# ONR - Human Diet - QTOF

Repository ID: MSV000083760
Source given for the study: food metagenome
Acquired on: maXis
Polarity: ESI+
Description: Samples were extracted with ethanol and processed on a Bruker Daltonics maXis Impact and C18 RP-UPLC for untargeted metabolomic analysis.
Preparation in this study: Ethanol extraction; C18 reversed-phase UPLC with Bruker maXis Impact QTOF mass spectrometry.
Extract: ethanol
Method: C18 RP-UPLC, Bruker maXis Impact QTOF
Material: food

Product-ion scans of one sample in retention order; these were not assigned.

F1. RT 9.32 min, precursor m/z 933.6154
{243.2103 -- 0.074; 261.2220 -- 0.351; 262.2245 -- 0.092; 311.2561 -- 0.057; 313.2737 -- 1.000; 314.2773 -- 0.149; 315.2752 -- 0.089; 335.2561 -- 0.963; 336.2636 -- 0.169; 337.2734 -- 0.104; 573.4868 -- 0.333; 574.4940 -- 0.118; 591.4955 -- 0.314; 592.4927 -- 0.129}

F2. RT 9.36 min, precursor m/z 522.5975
{163.0393 -- 0.065; 184.0738 -- 0.135; 270.3242 -- 0.029; 298.3483 -- 0.036; 479.2633 -- 0.029; 507.4056 -- 0.030; 519.2676 -- 0.031; 522.5972 -- 1.000}

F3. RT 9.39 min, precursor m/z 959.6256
{243.2081 -- 0.086; 261.2221 -- 0.287; 335.2583 -- 0.455; 336.2614 -- 0.120; 337.2688 -- 0.091; 339.2905 -- 0.828; 340.2942 -- 0.108; 599.5024 -- 0.259; 600.5075 -- 0.104; 617.5128 -- 0.250; 618.5173 -- 0.208; 955.5968 -- 0.860; 956.6007 -- 1.000; 957.6031 -- 0.445}

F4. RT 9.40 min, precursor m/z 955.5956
{243.2120 -- 0.018; 261.2210 -- 0.026; 335.2567 -- 0.105; 336.2653 -- 0.020; 339.2886 -- 0.108; 340.2943 -- 0.022; 599.4940 -- 0.035; 613.4838 -- 0.020; 617.5120 -- 0.026; 618.5147 -- 0.033; 635.4722 -- 0.019; 699.3671 -- 0.036; 818.5287 -- 0.030; 955.5970 -- 1.000}

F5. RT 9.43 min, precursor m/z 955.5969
{585.4219 -- 0.031; 659.3710 -- 0.037; 699.3603 -- 0.027; 820.5605 -- 0.027; 953.5756 -- 0.031; 953.6334 -- 0.027; 955.5996 -- 1.000}

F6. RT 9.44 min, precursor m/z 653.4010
{283.2633 -- 0.064; 585.4130 -- 1.000; 586.4166 -- 0.356; 587.4229 -- 0.077; 607.3892 -- 0.197; 608.4049 -- 0.080}

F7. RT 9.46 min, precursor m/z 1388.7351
{152.0707 -- 0.058; 220.0375 -- 0.188; 250.0475 -- 0.058; 599.5046 -- 1.000; 600.5077 -- 0.418; 601.5073 -- 0.101; 790.2379 -- 0.096; 818.5328 -- 0.270; 819.5369 -- 0.149; 848.5442 -- 0.071; 849.5504 -- 0.058; 866.5591 -- 0.054; 1226.6873 -- 0.054; 1388.7327 -- 0.136}

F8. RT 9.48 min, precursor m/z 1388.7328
{152.0707 -- 0.045; 220.0374 -- 0.143; 250.0475 -- 0.064; 268.0575 -- 0.042; 599.5043 -- 1.000; 600.5081 -- 0.381; 601.5078 -- 0.092; 790.2368 -- 0.056; 818.5333 -- 0.214; 819.5348 -- 0.104; 848.5433 -- 0.069; 866.5491 -- 0.057; 1064.6224 -- 0.047; 1388.7360 -- 0.078}

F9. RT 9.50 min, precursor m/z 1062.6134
{152.0710 -- 0.046; 220.0371 -- 0.163; 250.0469 -- 0.040; 430.1102 -- 0.035; 448.1221 -- 0.035; 466.1322 -- 0.062; 597.4876 -- 1.000; 598.4910 -- 0.433; 599.4944 -- 0.091; 816.5179 -- 0.124; 817.5227 -- 0.084; 864.5363 -- 0.040; 1026.5917 -- 0.042; 1062.6138 -- 0.062}

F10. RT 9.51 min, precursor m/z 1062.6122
{152.0709 -- 0.042; 220.0370 -- 0.158; 250.0486 -- 0.042; 466.1319 -- 0.062; 597.4877 -- 1.000; 598.4915 -- 0.414; 599.4949 -- 0.072; 816.5168 -- 0.127; 817.5211 -- 0.072; 846.5254 -- 0.038; 1026.5912 -- 0.035; 1062.6129 -- 0.060}

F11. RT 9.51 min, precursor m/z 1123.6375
{843.3954 -- 0.026; 845.3997 -- 0.021; 846.4149 -- 0.011; 980.5831 -- 0.012; 1123.6381 -- 1.000}

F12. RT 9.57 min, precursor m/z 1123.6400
{843.3890 -- 0.010; 844.4027 -- 0.012; 845.4088 -- 0.018; 846.4128 -- 0.010; 1123.6404 -- 1.000}

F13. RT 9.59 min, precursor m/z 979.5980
{282.2767 -- 0.013; 306.2784 -- 0.028; 307.2842 -- 0.012; 353.2723 -- 0.005; 575.5064 -- 0.020; 576.5092 -- 0.007; 587.5450 -- 0.010; 599.5045 -- 0.008; 699.3581 -- 0.044; 700.3738 -- 0.007; 817.5507 -- 0.012; 979.5961 -- 1.000}

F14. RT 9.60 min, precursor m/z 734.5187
{184.0726 -- 0.088; 185.0784 -- 0.013; 277.2194 -- 0.022; 304.2639 -- 0.101; 305.2668 -- 0.013; 306.2793 -- 0.143; 307.2833 -- 0.028; 474.3780 -- 0.013; 573.4931 -- 0.041; 574.4905 -- 0.042; 590.4836 -- 0.061; 591.4949 -- 0.013; 599.4200 -- 0.013; 734.5195 -- 1.000}

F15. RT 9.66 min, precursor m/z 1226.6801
{152.0701 -- 0.044; 220.0376 -- 0.152; 250.0469 -- 0.057; 268.0580 -- 0.036; 599.5038 -- 1.000; 600.5077 -- 0.394; 601.5104 -- 0.068; 628.1854 -- 0.041; 818.5328 -- 0.189; 819.5375 -- 0.094; 848.5395 -- 0.047; 866.5561 -- 0.043; 1064.6239 -- 0.032; 1226.6746 -- 0.074}

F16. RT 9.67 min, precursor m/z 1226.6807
{152.0704 -- 0.040; 220.0378 -- 0.131; 250.0488 -- 0.043; 448.1220 -- 0.032; 599.5040 -- 1.000; 600.5079 -- 0.413; 601.5106 -- 0.080; 628.1834 -- 0.043; 818.5319 -- 0.182; 819.5398 -- 0.074; 820.5394 -- 0.033; 848.5464 -- 0.044; 866.5517 -- 0.053; 1226.6783 -- 0.059}

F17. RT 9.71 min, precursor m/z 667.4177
{90.9787 -- 0.069; 283.2646 -- 0.040; 284.2680 -- 0.052; 311.2932 -- 0.470; 312.2960 -- 0.081; 339.1412 -- 0.041; 599.4293 -- 1.000; 600.4321 -- 0.418; 601.4169 -- 0.078; 601.4559 -- 0.043; 621.4041 -- 0.150; 664.5194 -- 0.056; 665.3810 -- 0.046; 665.4611 -- 0.067}

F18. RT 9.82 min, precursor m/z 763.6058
{184.0733 -- 0.436; 185.0766 -- 0.040; 393.2981 -- 1.000; 394.3018 -- 0.262; 395.3038 -- 0.041; 760.5845 -- 0.033}

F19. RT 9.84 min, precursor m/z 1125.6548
{337.2726 -- 0.006; 845.4155 -- 0.020; 846.4135 -- 0.012; 847.4379 -- 0.006; 1125.6532 -- 1.000}

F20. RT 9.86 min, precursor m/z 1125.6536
{163.0592 -- 0.005; 337.2741 -- 0.013; 600.5024 -- 0.009; 618.5101 -- 0.007; 845.4128 -- 0.033; 846.4117 -- 0.011; 847.4177 -- 0.007; 1125.6550 -- 1.000}

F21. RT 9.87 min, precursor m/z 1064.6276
{152.0706 -- 0.050; 220.0372 -- 0.159; 250.0473 -- 0.034; 430.1110 -- 0.030; 448.1210 -- 0.033; 466.1318 -- 0.067; 599.5035 -- 1.000; 600.5064 -- 0.394; 601.5106 -- 0.094; 818.5325 -- 0.162; 819.5362 -- 0.073; 866.5541 -- 0.033; 1028.6074 -- 0.034; 1064.6283 -- 0.062}

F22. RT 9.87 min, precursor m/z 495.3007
{123.0414 -- 0.075; 177.0913 -- 0.038; 184.0748 -- 0.041; 184.8905 -- 0.056; 193.0837 -- 0.047; 209.0766 -- 0.061; 221.1139 -- 0.073; 251.1275 -- 0.061; 307.1583 -- 0.041; 493.2277 -- 0.058; 493.3125 -- 0.063; 495.3023 -- 1.000}

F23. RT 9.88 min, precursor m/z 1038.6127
{152.0697 -- 0.039; 220.0372 -- 0.172; 250.0473 -- 0.041; 466.1333 -- 0.061; 573.4888 -- 1.000; 574.4922 -- 0.391; 575.4926 -- 0.079; 792.5167 -- 0.137; 793.5200 -- 0.100; 822.5314 -- 0.035; 1038.6130 -- 0.058}

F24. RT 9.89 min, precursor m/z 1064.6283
{152.0705 -- 0.039; 220.0370 -- 0.151; 250.0476 -- 0.037; 263.2375 -- 0.033; 448.1219 -- 0.032; 466.1327 -- 0.053; 599.5036 -- 1.000; 600.5069 -- 0.425; 601.5101 -- 0.092; 818.5322 -- 0.140; 819.5368 -- 0.072; 1064.6292 -- 0.044}

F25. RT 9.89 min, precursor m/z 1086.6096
{206.0194 -- 0.071; 290.0417 -- 0.231; 329.0843 -- 0.075; 390.1384 -- 0.273; 391.1417 -- 0.057; 452.0933 -- 0.091; 470.1047 -- 0.235; 488.1146 -- 1.000; 489.1185 -- 0.132; 621.4857 -- 0.060; 719.4617 -- 0.079; 762.5029 -- 0.102; 888.5338 -- 0.061; 1086.6100 -- 0.782}

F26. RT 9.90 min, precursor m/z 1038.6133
{152.0713 -- 0.035; 220.0378 -- 0.171; 250.0485 -- 0.056; 268.0573 -- 0.040; 448.1239 -- 0.033; 466.1332 -- 0.075; 573.4890 -- 1.000; 574.4916 -- 0.424; 575.4966 -- 0.093; 792.5162 -- 0.139; 793.5291 -- 0.071; 1038.6086 -- 0.046}

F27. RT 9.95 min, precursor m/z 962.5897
{681.3452 -- 0.076; 682.3472 -- 0.022; 683.3625 -- 0.086; 684.3629 -- 0.028; 799.5331 -- 0.020; 962.5894 -- 1.000}

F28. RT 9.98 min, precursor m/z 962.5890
{243.2099 -- 0.011; 261.2230 -- 0.035; 347.0929 -- 0.014; 353.2683 -- 0.036; 354.2755 -- 0.014; 681.3475 -- 0.090; 682.3506 -- 0.034; 683.3632 -- 0.074; 684.3660 -- 0.035; 736.5358 -- 0.041; 737.5434 -- 0.019; 799.5297 -- 0.014; 800.5309 -- 0.020; 962.5885 -- 1.000}

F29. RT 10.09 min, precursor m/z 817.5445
{125.0041 -- 0.015; 184.0731 -- 0.211; 185.0771 -- 0.020; 537.3046 -- 0.198; 538.3022 -- 0.071; 539.3036 -- 0.015; 631.5620 -- 0.022; 637.4816 -- 0.037; 761.4670 -- 0.021; 779.4055 -- 0.014; 814.6071 -- 0.018; 815.4083 -- 0.016; 817.5428 -- 1.000}

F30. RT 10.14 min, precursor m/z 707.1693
{123.0408 -- 0.034; 137.0550 -- 0.035; 225.0613 -- 0.059; 281.0604 -- 0.032; 299.0611 -- 0.041; 356.0752 -- 0.031; 357.0674 -- 0.047; 358.0642 -- 0.048; 421.2310 -- 0.036; 430.0886 -- 0.040; 571.4760 -- 0.035; 704.4839 -- 0.041; 705.5031 -- 0.082; 707.1679 -- 1.000}

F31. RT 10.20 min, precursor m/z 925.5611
{164.0088 -- 0.056; 206.0195 -- 0.126; 228.0850 -- 0.047; 290.0399 -- 0.363; 308.0504 -- 0.154; 326.0611 -- 1.000; 327.0647 -- 0.098; 599.5035 -- 0.092; 621.4836 -- 0.116; 719.4609 -- 0.126; 720.4652 -- 0.046; 762.5038 -- 0.041; 888.5389 -- 0.073; 925.5608 -- 0.221}

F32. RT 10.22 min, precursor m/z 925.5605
{164.0080 -- 0.068; 206.0185 -- 0.158; 228.0856 -- 0.057; 290.0405 -- 0.373; 308.0510 -- 0.167; 326.0613 -- 1.000; 327.0649 -- 0.100; 599.5040 -- 0.098; 621.4846 -- 0.131; 622.4916 -- 0.049; 719.4634 -- 0.131; 720.4636 -- 0.057; 888.5364 -- 0.067; 925.5604 -- 0.218}

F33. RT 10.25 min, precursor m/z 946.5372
{337.2744 -- 0.189; 338.2792 -- 0.098; 339.2883 -- 0.112; 359.9957 -- 0.102; 461.2005 -- 0.065; 599.5021 -- 0.218; 600.5119 -- 0.178; 784.4916 -- 0.319; 826.4976 -- 0.244; 827.5028 -- 0.244; 910.5239 -- 0.090; 928.5391 -- 0.081; 929.5377 -- 0.069; 946.5436 -- 1.000}

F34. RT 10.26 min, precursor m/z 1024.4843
{241.9267 -- 0.172; 599.5061 -- 0.153; 858.4169 -- 0.151; 859.4456 -- 0.064; 882.4111 -- 0.057; 900.4139 -- 0.059; 914.4176 -- 0.091; 915.4183 -- 0.075; 937.5962 -- 0.071; 963.6014 -- 1.000; 964.6035 -- 0.562; 965.6087 -- 0.219; 966.6097 -- 0.053; 1021.5477 -- 0.063}

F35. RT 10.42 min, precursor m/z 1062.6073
{220.0379 -- 0.112; 290.0408 -- 0.259; 329.0855 -- 0.078; 390.1359 -- 0.243; 470.1015 -- 0.135; 488.1116 -- 0.784; 489.1228 -- 0.108; 490.1128 -- 0.075; 601.5200 -- 1.000; 602.5231 -- 0.272; 738.5125 -- 0.096; 820.5621 -- 0.123; 1044.5990 -- 0.079; 1062.6028 -- 0.621}

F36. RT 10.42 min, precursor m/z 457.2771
{123.0424 -- 0.100; 137.0584 -- 0.053; 165.0531 -- 0.060; 179.1044 -- 0.049; 181.0803 -- 0.062; 211.0920 -- 0.071; 237.1123 -- 0.056; 251.1260 -- 0.050; 270.3174 -- 0.060; 295.1499 -- 0.050; 325.1754 -- 0.058; 455.2187 -- 0.070; 455.3232 -- 0.067; 457.2767 -- 1.000}

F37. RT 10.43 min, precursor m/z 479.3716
{123.0403 -- 0.061; 177.0887 -- 0.036; 181.0832 -- 0.090; 209.0772 -- 0.058; 221.1176 -- 0.037; 235.1292 -- 0.040; 237.1089 -- 0.059; 255.1234 -- 0.035; 295.1501 -- 0.042; 333.1623 -- 0.049; 377.1952 -- 0.036; 477.2788 -- 0.041; 477.3561 -- 0.071; 479.3688 -- 1.000}

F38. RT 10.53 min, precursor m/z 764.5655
{164.0099 -- 0.057; 181.0822 -- 0.034; 184.0733 -- 0.342; 197.0788 -- 0.038; 237.1086 -- 0.053; 295.1553 -- 0.042; 457.2363 -- 0.035; 458.2422 -- 0.031; 479.3689 -- 0.084; 761.3969 -- 0.035; 761.4888 -- 0.031; 761.5271 -- 0.045; 761.5905 -- 0.041; 764.5658 -- 1.000}

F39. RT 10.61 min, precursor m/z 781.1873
{184.0735 -- 0.371; 223.0630 -- 0.065; 224.0634 -- 0.053; 225.0466 -- 0.041; 300.0628 -- 0.042; 301.0569 -- 0.039; 355.0704 -- 0.126; 356.0700 -- 0.085; 357.0659 -- 0.116; 358.0617 -- 0.037; 359.0276 -- 0.049; 360.0324 -- 0.046; 373.0979 -- 0.058; 781.1880 -- 1.000}

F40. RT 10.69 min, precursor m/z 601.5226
{93.0724 -- 0.029; 95.0866 -- 0.040; 109.1009 -- 0.034; 121.1011 -- 0.016; 306.2794 -- 0.017; 319.2243 -- 0.022; 321.2462 -- 0.017; 322.2730 -- 0.029; 545.5054 -- 0.026; 557.4973 -- 0.028; 558.5092 -- 0.019; 599.3738 -- 0.016; 599.4976 -- 0.033; 601.5266 -- 1.000}

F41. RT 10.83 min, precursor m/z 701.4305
{123.0413 -- 0.057; 139.0751 -- 0.043; 169.0446 -- 0.042; 181.0848 -- 0.056; 195.0974 -- 0.065; 235.1330 -- 0.043; 237.1091 -- 0.069; 281.1346 -- 0.049; 329.1531 -- 0.046; 600.5059 -- 0.041; 698.4780 -- 0.057; 699.5134 -- 0.066; 699.5858 -- 0.093; 701.4330 -- 1.000}

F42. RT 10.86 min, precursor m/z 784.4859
{137.0554 -- 0.055; 167.9793 -- 0.076; 184.0738 -- 0.128; 283.1201 -- 0.041; 325.2167 -- 0.078; 338.2777 -- 0.069; 439.2264 -- 0.069; 461.2086 -- 0.055; 504.2430 -- 0.102; 505.2520 -- 0.040; 599.5073 -- 0.040; 781.1858 -- 0.057; 782.1954 -- 0.040; 784.4849 -- 1.000}

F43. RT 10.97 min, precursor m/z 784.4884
{167.9794 -- 0.165; 184.0739 -- 0.058; 185.9893 -- 0.049; 186.0541 -- 0.024; 325.2132 -- 0.090; 337.2755 -- 0.023; 439.2220 -- 0.149; 440.2215 -- 0.033; 504.2463 -- 0.070; 505.2425 -- 0.040; 741.4537 -- 0.021; 781.1942 -- 0.031; 781.5327 -- 0.023; 784.4869 -- 1.000}

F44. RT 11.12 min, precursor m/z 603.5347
{95.0851 -- 0.068; 123.0418 -- 0.075; 179.0698 -- 0.062; 209.0786 -- 0.058; 211.0918 -- 0.058; 322.2719 -- 0.058; 325.1624 -- 0.067; 325.2112 -- 0.085; 600.5184 -- 0.100; 600.5542 -- 0.077; 601.3892 -- 0.098; 601.4509 -- 0.141; 601.5308 -- 1.000; 603.5366 -- 0.578}

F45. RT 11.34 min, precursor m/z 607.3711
{80.9483 -- 0.489; 123.0405 -- 0.593; 181.0827 -- 0.454; 193.0853 -- 0.376; 221.1157 -- 0.472; 223.0919 -- 0.476; 237.1089 -- 0.467; 309.1300 -- 0.450; 309.1640 -- 0.489; 310.3110 -- 0.485; 549.4085 -- 0.666; 605.4064 -- 1.000; 605.4792 -- 0.459; 607.3671 -- 0.766}

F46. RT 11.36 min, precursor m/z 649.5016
{183.1737 -- 0.069; 209.1128 -- 0.062; 211.1302 -- 0.073; 427.3451 -- 0.070; 439.3805 -- 0.107; 440.3854 -- 0.045; 447.3059 -- 0.062; 449.3251 -- 0.209; 450.3270 -- 0.071; 461.3592 -- 0.087; 608.4213 -- 0.069; 647.4164 -- 0.034; 647.4852 -- 0.347; 649.5004 -- 1.000}

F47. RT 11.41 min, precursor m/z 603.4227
{90.9774 -- 0.095; 165.0955 -- 0.071; 172.0950 -- 0.098; 181.0840 -- 0.082; 329.1620 -- 0.062; 503.3303 -- 0.061; 535.4325 -- 1.000; 536.4320 -- 0.397; 537.4330 -- 0.067; 600.5505 -- 0.065; 601.2823 -- 0.089; 601.3820 -- 0.084; 601.4835 -- 0.097; 601.5479 -- 0.082}

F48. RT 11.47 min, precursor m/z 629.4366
{123.0421 -- 0.118; 137.0573 -- 0.061; 181.0846 -- 0.092; 195.0965 -- 0.082; 197.0808 -- 0.094; 209.0779 -- 0.115; 267.1194 -- 0.062; 323.1445 -- 0.061; 329.1554 -- 0.102; 561.4498 -- 1.000; 562.4534 -- 0.367; 563.4584 -- 0.062; 627.3132 -- 0.086; 627.5485 -- 0.093}

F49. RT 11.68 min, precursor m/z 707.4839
{90.9780 -- 0.044; 123.0426 -- 0.036; 197.0786 -- 0.030; 281.0990 -- 0.031; 639.4922 -- 1.000; 640.4976 -- 0.484; 641.5071 -- 0.156; 704.4547 -- 0.040; 704.9606 -- 0.040; 705.3991 -- 0.058; 705.5472 -- 0.030; 707.4824 -- 0.059}

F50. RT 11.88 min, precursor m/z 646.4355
{90.9769 -- 0.045; 183.1740 -- 0.044; 237.1108 -- 0.035; 355.2856 -- 0.168; 377.2688 -- 0.098; 439.3821 -- 0.058; 440.3794 -- 0.047; 461.3581 -- 0.075; 577.4436 -- 1.000; 578.4484 -- 0.357; 579.4485 -- 0.096}

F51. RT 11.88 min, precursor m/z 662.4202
{99.0815 -- 0.058; 107.9659 -- 0.109; 123.0412 -- 0.067; 181.0831 -- 0.059; 293.1324 -- 0.057; 355.2859 -- 0.183; 356.2838 -- 0.062; 377.2634 -- 0.081; 378.2622 -- 0.063; 439.3827 -- 0.134; 496.3353 -- 0.068; 577.4435 -- 1.000; 578.4493 -- 0.461; 659.5232 -- 0.068}

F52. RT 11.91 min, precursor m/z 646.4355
{123.0410 -- 0.158; 179.0674 -- 0.086; 181.0835 -- 0.072; 269.1385 -- 0.082; 295.1534 -- 0.077; 329.1585 -- 0.095; 341.1567 -- 0.074; 355.2853 -- 0.206; 356.2926 -- 0.082; 377.2628 -- 0.156; 461.3635 -- 0.085; 577.4437 -- 1.000; 578.4427 -- 0.289; 579.4555 -- 0.094}

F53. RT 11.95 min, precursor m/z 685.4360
{685.4348 -- 1.000; 685.5550 -- 0.007}

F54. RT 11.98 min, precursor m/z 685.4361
{685.4359 -- 1.000}

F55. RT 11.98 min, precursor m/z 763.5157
{101.0710 -- 1.000; 102.0733 -- 0.039; 120.9634 -- 0.031; 123.0420 -- 0.049; 164.0071 -- 0.231; 457.2333 -- 0.034; 599.4955 -- 0.096; 621.4865 -- 0.254; 622.4897 -- 0.081; 719.4609 -- 0.090; 720.4611 -- 0.039; 763.5056 -- 0.073}

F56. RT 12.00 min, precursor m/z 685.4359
{685.4359 -- 1.000}

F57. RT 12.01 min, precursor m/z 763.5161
{101.0709 -- 1.000; 102.0756 -- 0.087; 120.9649 -- 0.108; 164.0080 -- 0.458; 193.0861 -- 0.049; 221.1124 -- 0.066; 439.2171 -- 0.065; 599.4982 -- 0.167; 600.5082 -- 0.115; 621.4863 -- 0.343; 622.4897 -- 0.174; 639.4981 -- 0.059; 719.4622 -- 0.188; 720.4774 -- 0.049}

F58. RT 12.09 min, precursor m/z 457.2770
{123.0426 -- 0.037; 137.0562 -- 0.024; 181.0879 -- 0.018; 195.0993 -- 0.027; 197.0788 -- 0.043; 209.0761 -- 0.034; 237.1083 -- 0.023; 251.0833 -- 0.020; 251.1285 -- 0.026; 279.1263 -- 0.018; 367.1519 -- 0.019; 455.2231 -- 0.027; 455.3279 -- 0.019; 457.2762 -- 1.000}

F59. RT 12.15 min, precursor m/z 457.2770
{115.9665 -- 0.031; 123.0432 -- 0.035; 137.0569 -- 0.021; 165.0518 -- 0.027; 181.0806 -- 0.047; 193.0816 -- 0.031; 197.0795 -- 0.045; 237.1100 -- 0.039; 295.1492 -- 0.044; 401.2383 -- 0.026; 403.2781 -- 0.033; 455.2539 -- 0.025; 455.3399 -- 0.028; 457.2775 -- 1.000}

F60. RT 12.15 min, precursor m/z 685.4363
{381.1894 -- 0.031; 615.4958 -- 1.000; 616.4995 -- 0.369; 617.5052 -- 0.085; 683.4294 -- 0.053; 685.4348 -- 0.827}

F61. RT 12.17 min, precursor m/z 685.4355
{90.9767 -- 0.022; 123.0413 -- 0.020; 181.0835 -- 0.061; 209.0783 -- 0.056; 237.1108 -- 0.023; 329.1556 -- 0.018; 341.1608 -- 0.017; 383.1745 -- 0.019; 615.4953 -- 0.541; 616.4953 -- 0.218; 617.5070 -- 0.055; 683.3586 -- 0.028; 683.4509 -- 0.023; 685.4328 -- 1.000}

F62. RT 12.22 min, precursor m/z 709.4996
{123.0396 -- 0.037; 197.0776 -- 0.030; 641.5129 -- 1.000; 642.5137 -- 0.543; 643.5170 -- 0.127; 686.7984 -- 0.031; 707.4605 -- 0.040}

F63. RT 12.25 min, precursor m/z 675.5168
{80.9504 -- 0.051; 209.1124 -- 0.244; 313.1630 -- 0.049; 329.1566 -- 0.094; 447.3094 -- 0.225; 467.4075 -- 0.049; 475.3416 -- 0.146; 476.3480 -- 0.076; 489.4014 -- 0.053; 615.5034 -- 0.156; 672.5004 -- 0.050; 673.3719 -- 0.118; 673.4489 -- 0.115; 675.5165 -- 1.000}

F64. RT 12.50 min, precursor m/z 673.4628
{90.9767 -- 0.035; 183.1715 -- 0.054; 383.3167 -- 0.173; 384.3197 -- 0.063; 405.2988 -- 0.092; 439.3840 -- 0.057; 461.3595 -- 0.030; 462.3647 -- 0.047; 605.4737 -- 1.000; 606.4797 -- 0.440; 607.4810 -- 0.081; 671.5960 -- 0.030}

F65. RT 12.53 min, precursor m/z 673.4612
{101.0677 -- 0.054; 254.1070 -- 0.057; 383.3183 -- 0.162; 405.2998 -- 0.187; 406.2937 -- 0.110; 461.3704 -- 0.060; 605.4731 -- 1.000; 606.4756 -- 0.302; 607.4773 -- 0.160; 671.3642 -- 0.082; 671.5961 -- 0.056}

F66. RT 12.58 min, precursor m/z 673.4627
{377.2723 -- 0.042; 383.3170 -- 0.120; 384.3228 -- 0.039; 405.2990 -- 0.083; 439.3794 -- 0.049; 489.3918 -- 0.041; 605.4749 -- 1.000; 606.4788 -- 0.474; 607.4871 -- 0.059}

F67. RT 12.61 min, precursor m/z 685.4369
{181.0830 -- 0.057; 237.1147 -- 0.092; 251.0878 -- 0.083; 279.1570 -- 0.057; 605.4758 -- 0.086; 683.3349 -- 0.069; 683.4335 -- 0.158; 683.6334 -- 0.109; 685.4379 -- 1.000}

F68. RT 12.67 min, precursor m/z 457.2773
{123.0412 -- 0.052; 163.0715 -- 0.035; 179.0707 -- 0.025; 181.0820 -- 0.039; 195.0972 -- 0.035; 197.0775 -- 0.034; 209.0747 -- 0.028; 251.0863 -- 0.028; 267.1198 -- 0.020; 313.1626 -- 0.022; 323.1539 -- 0.023; 455.2263 -- 0.030; 455.3018 -- 0.030; 457.2765 -- 1.000}

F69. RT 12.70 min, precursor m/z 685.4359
{123.0371 -- 0.042; 153.0544 -- 0.037; 163.0688 -- 0.043; 165.0506 -- 0.041; 181.0840 -- 0.043; 197.0830 -- 0.069; 205.0464 -- 0.039; 209.0789 -- 0.059; 283.1177 -- 0.036; 447.2743 -- 0.039; 683.3585 -- 0.047; 683.4316 -- 0.102; 683.6351 -- 0.063; 685.4346 -- 1.000}

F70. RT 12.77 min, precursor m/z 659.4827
{123.0414 -- 0.043; 137.0567 -- 0.063; 181.0850 -- 0.052; 195.0956 -- 0.039; 209.0777 -- 0.039; 255.1200 -- 0.061; 313.1609 -- 0.048; 337.2035 -- 0.046; 591.4948 -- 1.000; 592.5027 -- 0.353; 593.5068 -- 0.103; 655.9331 -- 0.043; 656.6038 -- 0.115; 657.5738 -- 0.059}

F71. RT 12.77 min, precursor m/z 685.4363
{123.0419 -- 0.120; 195.1018 -- 0.055; 237.1136 -- 0.072; 329.1564 -- 0.077; 367.1725 -- 0.062; 385.1911 -- 0.058; 399.2059 -- 0.054; 617.5123 -- 0.611; 618.5135 -- 0.395; 619.5229 -- 0.063; 683.3298 -- 0.058; 683.4289 -- 0.099; 683.6314 -- 0.083; 685.4377 -- 1.000}

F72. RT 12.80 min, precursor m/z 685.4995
{209.0787 -- 0.042; 617.5108 -- 1.000; 618.5162 -- 0.352; 619.5176 -- 0.067; 683.3289 -- 0.036; 683.4344 -- 0.036}

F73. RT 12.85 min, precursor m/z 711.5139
{137.0563 -- 0.032; 643.5261 -- 1.000; 644.5300 -- 0.362; 645.5305 -- 0.107; 709.3766 -- 0.031}

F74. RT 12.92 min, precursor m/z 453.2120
{123.0424 -- 0.734; 181.0876 -- 0.706; 195.1006 -- 0.484; 205.0886 -- 0.508; 209.0771 -- 1.000; 237.1098 -- 0.488; 237.1412 -- 0.500; 251.1231 -- 0.488; 295.1153 -- 0.617; 450.2004 -- 0.561; 451.2000 -- 0.746; 451.2248 -- 0.875; 451.2686 -- 0.706; 453.2160 -- 0.726}

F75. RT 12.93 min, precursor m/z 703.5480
{123.0410 -- 0.130; 137.0574 -- 0.054; 181.0832 -- 0.067; 237.1436 -- 0.059; 265.1771 -- 0.270; 293.2121 -- 0.068; 329.1590 -- 0.073; 439.3797 -- 0.058; 475.3359 -- 0.108; 503.3691 -- 0.164; 619.4888 -- 0.065; 620.4914 -- 0.067; 701.4184 -- 0.056; 703.5502 -- 1.000}

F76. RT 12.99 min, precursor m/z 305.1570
{167.9919 -- 0.057; 249.1105 -- 0.053; 303.1433 -- 0.152; 305.1588 -- 1.000}

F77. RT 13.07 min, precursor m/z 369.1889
{123.0413 -- 0.792; 179.0683 -- 0.767; 181.0839 -- 0.437; 183.0623 -- 0.751; 209.0818 -- 0.624; 237.1134 -- 1.000; 293.1338 -- 0.548; 309.1325 -- 0.670; 311.1828 -- 0.432; 367.1720 -- 0.569; 367.2131 -- 0.396; 369.1925 -- 0.472}

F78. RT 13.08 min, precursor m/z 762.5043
{120.9669 -- 0.294; 145.9963 -- 0.051; 164.0081 -- 1.000; 439.2166 -- 0.048; 599.5004 -- 0.383; 600.5056 -- 0.134; 621.4832 -- 0.749; 622.4880 -- 0.329; 623.4848 -- 0.062; 643.5227 -- 0.117; 719.4645 -- 0.462; 720.4704 -- 0.142; 759.4738 -- 0.083; 762.5002 -- 0.752}

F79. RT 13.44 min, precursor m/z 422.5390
{98.9747 -- 0.208; 112.9903 -- 0.104; 116.9622 -- 0.107; 131.0019 -- 1.000; 146.9743 -- 0.122; 149.0133 -- 0.328; 153.0069 -- 0.128; 167.0248 -- 0.205; 188.9226 -- 0.101; 214.9136 -- 0.167; 230.8875 -- 0.162; 316.9409 -- 0.124; 331.9511 -- 0.156; 393.9745 -- 0.126}

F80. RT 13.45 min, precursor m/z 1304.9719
{681.9595 -- 0.040; 683.9562 -- 0.247; 685.9507 -- 0.054; 701.9631 -- 1.000; 702.9651 -- 0.079; 703.9600 -- 0.438; 704.9669 -- 0.042; 711.9592 -- 0.168; 712.9580 -- 0.043; 713.9547 -- 0.082; 1304.9861 -- 0.133}

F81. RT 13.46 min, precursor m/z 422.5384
{98.9742 -- 0.079; 131.0006 -- 1.000; 132.0078 -- 0.096; 149.0130 -- 0.520; 214.9135 -- 0.116; 230.8876 -- 0.087; 281.9009 -- 0.080}

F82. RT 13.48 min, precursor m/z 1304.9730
{602.0205 -- 0.031; 622.0237 -- 0.079; 681.9468 -- 0.031; 683.9513 -- 0.158; 685.9487 -- 0.076; 701.9601 -- 1.000; 702.9612 -- 0.111; 703.9572 -- 0.500; 704.9658 -- 0.081; 711.9532 -- 0.151; 713.9589 -- 0.094; 1304.9675 -- 0.220}

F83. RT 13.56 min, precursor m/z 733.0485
{100.9920 -- 0.049; 112.9922 -- 0.076; 115.0372 -- 0.198; 131.0018 -- 0.260; 149.0113 -- 0.168; 151.0079 -- 0.048; 167.0231 -- 0.134; 377.0172 -- 0.104; 386.0238 -- 0.072; 602.0199 -- 0.088; 622.0291 -- 0.840; 623.0292 -- 0.175; 644.0100 -- 1.000; 645.0125 -- 0.171}

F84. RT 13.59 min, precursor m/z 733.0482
{115.0357 -- 0.132; 131.0025 -- 0.303; 149.0114 -- 0.100; 167.0225 -- 0.102; 377.0173 -- 0.167; 602.0286 -- 0.079; 622.0291 -- 0.473; 623.0316 -- 0.084; 644.0076 -- 1.000; 645.0101 -- 0.190}

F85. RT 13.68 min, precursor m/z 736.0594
{115.0374 -- 0.168; 131.0010 -- 0.333; 149.0127 -- 0.110; 377.0129 -- 0.161; 602.0236 -- 0.060; 622.0312 -- 0.528; 623.0336 -- 0.120; 644.0104 -- 1.000; 645.0125 -- 0.223}

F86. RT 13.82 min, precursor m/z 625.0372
{477.9893 -- 0.042; 540.0062 -- 0.117; 558.0170 -- 0.038; 622.0291 -- 1.000; 623.0319 -- 0.172}

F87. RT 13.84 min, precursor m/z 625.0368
{477.9897 -- 0.042; 540.0060 -- 0.114; 558.0165 -- 0.035; 622.0287 -- 1.000; 623.0314 -- 0.176}

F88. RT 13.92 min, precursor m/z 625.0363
{477.9892 -- 0.046; 540.0063 -- 0.110; 558.0172 -- 0.036; 622.0289 -- 1.000; 623.0314 -- 0.176}

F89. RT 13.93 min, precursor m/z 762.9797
{140.0687 -- 1.000; 141.0706 -- 0.050; 477.9937 -- 0.050; 502.0060 -- 0.049; 539.9952 -- 0.065; 602.0237 -- 0.117; 622.0257 -- 0.098; 644.0108 -- 0.083; 677.9633 -- 0.324; 695.9791 -- 0.302; 696.9717 -- 0.051; 721.9553 -- 0.299; 739.9665 -- 0.254}

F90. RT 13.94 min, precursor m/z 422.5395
{98.9759 -- 0.143; 112.9929 -- 0.182; 131.0018 -- 1.000; 149.0112 -- 0.488; 167.0217 -- 0.352; 289.9384 -- 0.114; 330.8505 -- 0.117; 415.9663 -- 0.116}

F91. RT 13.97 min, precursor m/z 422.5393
{98.9768 -- 0.374; 112.9923 -- 0.204; 131.0014 -- 1.000; 149.0114 -- 0.428; 329.9549 -- 0.165; 352.9436 -- 0.185; 393.9686 -- 0.148}

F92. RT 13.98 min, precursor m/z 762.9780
{140.0689 -- 1.000; 540.0057 -- 0.131; 602.0348 -- 0.146; 622.0258 -- 0.155; 677.9635 -- 0.353; 678.9656 -- 0.052; 693.9494 -- 0.097; 695.9708 -- 0.378; 721.9523 -- 0.448; 722.9559 -- 0.075; 739.9636 -- 0.410; 740.9698 -- 0.109}
